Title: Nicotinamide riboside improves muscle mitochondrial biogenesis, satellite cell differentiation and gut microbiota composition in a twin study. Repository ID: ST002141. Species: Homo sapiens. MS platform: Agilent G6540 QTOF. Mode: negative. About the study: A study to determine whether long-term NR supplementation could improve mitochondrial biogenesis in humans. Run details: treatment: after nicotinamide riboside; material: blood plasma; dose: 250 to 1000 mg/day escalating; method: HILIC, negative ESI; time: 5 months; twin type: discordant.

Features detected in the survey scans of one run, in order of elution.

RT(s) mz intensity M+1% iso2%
469 408.993 9.2e2 - -
471 416.997 8.7e2 - -
471 374.990 1.1e3 - -
471 452.997 8.8e2 - -
472 390.999 9.7e2 - -
472 386.993 8.3e2 - -
472 226.993 8.1e2 - -
473 350.993 1.1e3 - -
474 470.992 1.2e3 - -
474 426.986 9.6e2 - -
474 358.997 8.9e2 - -
474 439.002 7.9e2 - -
475 336.860 1.1e3 - -
475 294.984 9.0e2 - -
475 781.004 8.3e2 - -
475 346.996 8.0e2 - -
476 564.989 8.7e2 - -
477 538.993 8.8e2 - -
477 514.999 9.6e2 - -
477 314.990 8.5e2 - -
478 458.992 9.0e2 - -
478 500.996 8.9e2 - -
479 596.999 1.1e3 - -
479 332.999 9.2e2 - -
479 547.000 8.6e2 - -
479 454.996 8.3e2 - -
479 336.996 8.3e2 - -
479 318.991 8.1e2 - -
480 318.986 8.7e2 - -
480 414.998 8.6e2 - -
481 358.994 1.2e3 - -
481 356.997 1.1e3 - -
481 548.997 9.3e2 - -
481 540.996 8.0e2 - -
482 218.989 8.9e2 - -
482 432.994 8.7e2 - -
482 408.994 8.5e2 - -
482 484.994 8.0e2 - -
482 537.006 8.7e2 - -
483 368.996 9.3e2 - -
483 507.000 9.2e2 - -
484 342.990 8.4e2 - -
486 538.830 1.2e3 - -
487 555.000 7.9e2 - -
489 250.995 9.4e2 - -
489 418.993 9.6e2 - -
490 324.992 9.0e2 - -
491 410.991 8.6e2 - -
492 268.987 1.2e3 - -
492 244.988 9.8e2 - -
492 368.998 9.6e2 - -
493 356.995 1.1e3 - -
494 374.994 9.2e2 - -
494 160.841 9.9e2 - -
494 314.992 9.6e2 - -
494 470.995 8.4e2 - -
496 358.995 1.0e3 - -
496 382.994 8.1e2 - -
497 526.993 8.4e2 - -
497 516.991 9.2e2 - -
497 406.993 8.8e2 - -
497 392.988 8.1e2 - -
498 420.998 9.8e2 - -
499 376.994 8.3e2 - -
501 486.998 8.3e2 - -
502 432.994 8.6e2 - -
502 572.994 8.3e2 - -
502 596.998 8.1e2 - -
502 701.002 8.1e2 - -
503 350.991 1.0e3 - -
504 520.999 8.6e2 - -
504 456.992 9.4e2 - -
504 390.999 9.1e2 - -
504 440.997 8.7e2 - -
505 162.839 9.5e2 - -
505 334.995 9.0e2 - -
505 376.983 8.6e2 - -
505 432.999 8.1e2 - -
506 292.987 8.5e2 - -
506 376.989 8.5e2 - -
507 374.989 1.1e3 - -
507 256.989 8.2e2 - -
507 294.987 8.3e2 - -
508 490.997 9.1e2 - -
508 536.991 9.1e2 - -
508 492.993 8.4e2 - -
509 569.000 8.3e2 - -
510 324.992 1.1e3 - -
510 300.992 8.3e2 - -
510 637.005 8.0e2 - -
510 554.999 9.3e2 - -
510 118.993 8.4e2 - -
510 488.997 8.1e2 - -
511 226.991 7.9e2 - -
511 473.001 8.4e2 - -
511 390.995 8.3e2 - -
512 318.987 9.2e2 - -
512 244.990 9.0e2 - -
512 694.996 8.8e2 - -
513 326.991 1.1e3 - -
513 438.992 8.1e2 - -
513 400.996 8.4e2 - -
514 408.993 1.2e3 - -
514 601.002 9.4e2 - -
514 386.989 8.0e2 - -
515 338.998 9.4e2 - -
516 368.986 9.2e2 - -
516 446.996 8.0e2 - -
517 547.004 8.4e2 - -
517 410.993 8.2e2 - -
518 416.997 7.9e2 - -
519 452.996 7.9e2 - -
519 268.985 8.6e2 - -
519 448.992 8.0e2 - -
520 358.995 1.1e3 - -
520 505.000 9.6e2 - -
520 632.993 8.5e2 - -
520 476.988 8.1e2 - -
520 250.994 7.9e2 - -
521 392.987 8.8e2 - -
521 621.004 8.0e2 - -
522 376.990 8.2e2 - -
523 268.988 9.4e2 - -
523 296.995 8.5e2 - -
524 743.000 8.3e2 - -
525 500.991 9.6e2 - -
526 414.992 1.0e3 - -
526 396.991 8.7e2 - -
526 336.988 8.0e2 - -
526 324.993 1.0e3 - -
526 466.998 9.3e2 - -
526 436.989 9.1e2 - -
526 240.992 8.0e2 - -
527 440.996 9.5e2 - -
527 338.994 8.4e2 - -
527 664.997 8.1e2 - -
527 244.988 9.8e2 - -
527 472.998 8.5e2 - -
527 437.000 8.0e2 - -
528 519.000 8.2e2 - -
529 439.001 8.1e2 - -
529 350.990 1.0e3 - -
529 218.988 9.2e2 - -
529 274.995 9.2e2 - -
529 408.992 8.2e2 - -
530 637.002 9.2e2 - -
530 506.994 8.9e2 - -
530 368.985 1.1e3 - -
530 468.995 8.0e2 - -
531 306.998 9.0e2 - -
532 226.994 8.8e2 - -
532 340.996 8.2e2 - -
532 374.990 1.2e3 - -
532 300.993 1.0e3 - -
534 600.997 8.7e2 - -
534 785.003 8.4e2 - -
534 809.004 8.2e2 - -
534 678.996 8.0e2 - -
535 341.002 9.9e2 - -
535 613.000 9.7e2 - -
535 455.000 8.7e2 - -
535 634.998 8.6e2 - -
536 228.990 8.3e2 - -
537 356.991 1.1e3 - -
537 322.991 9.8e2 - -
537 294.985 8.3e2 - -
538 400.990 8.9e2 - -
538 456.993 8.5e2 - -
538 669.003 8.6e2 - -
539 430.993 9.0e2 - -
539 482.997 8.4e2 - -
540 318.983 8.8e2 - -
540 274.995 9.4e2 - -
541 522.998 8.3e2 - -
541 502.998 8.8e2 - -
541 478.994 8.2e2 - -
541 368.995 8.2e2 - -
543 240.994 9.2e2 - -
543 490.992 9.2e2 - -
543 426.989 8.4e2 - -
543 554.997 8.1e2 - -
543 579.003 8.0e2 - -
543 296.997 9.0e2 - -
543 432.999 9.0e2 - -
544 540.998 8.1e2 - -
544 500.997 9.1e2 - -
545 324.992 9.7e2 - -
546 318.993 8.8e2 - -
546 376.992 8.5e2 - -
546 578.995 8.4e2 - -
547 336.993 9.0e2 - -
547 259.000 8.8e2 - -
547 440.991 8.0e2 - -
548 456.995 8.1e2 - -
548 514.996 9.2e2 - -
549 502.996 9.2e2 - -
549 490.999 8.5e2 - -
550 346.996 8.6e2 - -
551 392.995 8.3e2 - -
552 416.999 8.5e2 - -
